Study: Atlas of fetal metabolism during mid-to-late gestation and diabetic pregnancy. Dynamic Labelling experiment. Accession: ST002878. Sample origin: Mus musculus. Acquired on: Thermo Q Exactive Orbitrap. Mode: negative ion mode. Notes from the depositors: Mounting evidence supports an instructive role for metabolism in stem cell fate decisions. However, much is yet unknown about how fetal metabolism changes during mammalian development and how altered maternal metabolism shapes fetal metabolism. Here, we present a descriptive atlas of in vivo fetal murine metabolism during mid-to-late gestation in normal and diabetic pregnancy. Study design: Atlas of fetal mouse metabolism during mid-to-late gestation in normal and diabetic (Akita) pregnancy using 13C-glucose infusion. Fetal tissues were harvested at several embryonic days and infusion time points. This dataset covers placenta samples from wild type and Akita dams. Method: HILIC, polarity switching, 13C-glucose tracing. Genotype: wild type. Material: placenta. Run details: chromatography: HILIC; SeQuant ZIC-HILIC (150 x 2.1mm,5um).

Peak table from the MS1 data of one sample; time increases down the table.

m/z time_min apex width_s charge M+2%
307.0831 4.91 8.1e4 16 - -
529.3068 4.91 7.4e4 28 1 -
997.6220 4.91 5.5e4 28 1 -
230.1022 4.91 3.6e4 48 - -
303.0871 4.91 3.2e4 13 - -
176.0373 4.91 2.2e4 13 - -
306.0869 4.91 2.1e4 13 - -
191.0004 4.91 1.9e4 19 - -
242.1136 4.91 1.6e4 41 - -
312.1112 4.91 1.5e4 16 - -
124.0059 4.91 1.4e4 47 - -
153.0906 4.91 1.1e4 39 - -
124.0389 4.91 1.1e4 90 - -
235.1329 4.91 1.1e4 26 - -
195.0432 4.96 1.3e5 22 - -
176.0009 4.96 6.4e4 19 - -
192.0323 4.96 6.2e4 49 - -
369.1323 4.96 5.6e4 13 - -
173.0805 4.96 4.4e4 32 - -
174.0156 4.96 3.7e4 16 - -
406.1327 4.96 3.6e4 31 - -
226.1073 4.96 2.7e4 146 - -
203.0898 4.96 2.6e4 16 - -
199.0963 4.96 2.3e4 139 - -
478.1595 4.96 2.2e4 25 - -
198.0533 4.96 2.1e4 19 - -
434.2107 4.96 2.0e4 28 - -
321.0987 4.96 1.8e4 19 - -
130.9298 4.96 1.4e4 35 - -
330.9977 4.96 1.4e4 78 - -
320.1603 5.02 2.0e5 16 - -
116.0492 5.02 1.8e5 19 - -
337.0431 5.02 1.1e5 29 1 -
219.0974 5.02 7.0e4 22 - -
366.1026 5.02 6.8e4 32 - -
154.0495 5.02 6.7e4 26 - -
79.9555 5.02 6.1e4 72 - -
141.0655 5.02 6.0e4 19 - -
142.0647 5.02 5.7e4 19 - -
159.0913 5.02 4.0e4 19 - -
186.1122 5.02 3.7e4 97 - -
110.0597 5.02 3.3e4 22 - -
106.9794 5.02 3.1e4 16 - -
215.0661 5.02 2.8e4 71 - -
447.2083 5.02 2.6e4 57 - -
320.0609 5.02 2.5e4 13 - -
289.0545 5.02 2.4e4 34 - -
297.0451 5.02 2.4e4 40 - -
185.0207 5.02 2.3e4 22 - -
284.1436 5.02 1.3e4 22 - -
414.1690 5.07 1.7e5 13 1 -
155.0448 5.07 9.7e4 36 - -
137.0342 5.07 5.6e4 26 - -
241.0375 5.07 4.7e4 16 - -
265.0562 5.07 4.6e4 13 - -
221.0654 5.07 4.3e4 19 - -
390.1326 5.07 4.2e4 16 - -
182.0558 5.07 3.6e4 19 - -
206.0762 5.07 3.5e4 22 - -
256.0929 5.07 2.4e4 32 - -
158.0444 5.07 2.2e4 26 - -
210.0429 5.07 2.0e4 29 - -
261.0405 5.07 1.2e4 13 - -
97.0280 5.07 1.2e4 19 - -
392.1249 5.12 5.3e4 13 - -
222.0971 5.12 4.8e4 33 - -
103.0135 5.12 4.7e4 23 - -
158.0597 5.12 2.7e4 29 - -
124.0501 5.12 1.7e4 19 - -
154.9582 5.12 1.6e4 103 - -
198.9530 5.17 1.6e5 59 - -
136.0389 5.17 1.6e5 26 - -
75.0073 5.17 1.4e5 23 - -
220.9350 5.17 5.8e4 49 - -
173.9561 5.17 4.5e4 59 - -
155.9455 5.17 3.2e4 56 - -
457.1547 5.17 2.3e4 29 - -
275.9344 5.17 2.1e4 46 - -
156.9427 5.17 2.0e4 49 - -
99.0178 5.17 1.8e4 54 - -
219.9388 5.17 1.6e4 43 - -
92.0491 5.17 1.5e4 22 - -
176.0314 5.17 1.4e4 13 - -
294.1084 5.17 9.7e3 13 - -
391.0313 5.23 9.6e4 17 - -
363.0729 5.23 5.1e4 17 - -
402.1060 5.23 3.4e4 17 - -
173.0249 5.23 3.4e4 17 - -
217.0150 5.23 3.1e4 13 - -
129.0229 5.23 2.9e4 20 - -
404.1660 5.23 2.6e4 49 - -
224.0118 5.23 2.4e4 20 - -
350.1078 5.23 2.2e4 29 - -
345.0109 5.23 2.1e4 19 - -
132.9220 5.23 2.0e4 43 - -
129.0219 5.23 1.6e4 17 - -
281.1109 5.23 1.4e4 33 - -
200.9499 5.23 1.3e4 40 - -
289.0162 5.23 1.2e4 13 - -
92.0240 5.23 1.2e4 23 - -
